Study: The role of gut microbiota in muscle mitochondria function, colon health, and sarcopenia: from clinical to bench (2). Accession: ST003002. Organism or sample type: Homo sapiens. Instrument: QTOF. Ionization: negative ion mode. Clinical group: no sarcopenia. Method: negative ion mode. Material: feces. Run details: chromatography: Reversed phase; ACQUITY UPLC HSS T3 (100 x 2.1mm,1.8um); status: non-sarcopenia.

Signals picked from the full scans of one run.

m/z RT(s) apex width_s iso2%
385.258 509 1.3e3 3 -
552.201 509 6.6e2 3 -
317.175 509 4.1e2 2 -
255.232 510 7.3e2 3 -
102.924 510 3.9e2 27 -
549.285 510 3.9e2 7 -
549.253 510 3.0e2 3 -
143.991 510 3.6e2 19 -
186.158 510 3.3e2 5 -
101.925 510 2.8e2 9 -
634.888 511 4.1e2 51 -
241.180 512 8.6e2 28 -
219.845 512 6.2e2 16 -
201.905 512 4.7e2 14 -
172.884 512 4.3e2 32 -
204.970 512 2.5e2 9 -
114.948 512 2.3e2 2 -
198.907 513 3.9e2 15 -
243.842 513 3.2e2 3 -
216.880 514 9.3e2 17 -
192.958 514 5.2e2 19 -
279.766 514 3.0e2 5 -
197.906 515 1.3e3 38 -
201.025 515 5.7e2 51 -
195.933 515 4.9e2 17 -
119.947 515 4.2e2 18 -
567.297 516 5.1e2 5 -
277.769 516 2.8e2 5 -
222.952 516 9.8e2 18 -
218.876 516 6.1e2 32 -
500.911 516 2.8e2 5 -
225.926 517 1.3e3 16 -
199.902 518 5.0e2 49 -
216.854 518 4.1e2 8 -
479.246 518 6.6e2 6 -
271.226 518 4.6e2 3 -
221.843 518 3.8e2 16 -
170.887 519 5.4e2 30 -
550.246 521 4.1e2 3 -
927.541 521 6.8e2 3 -
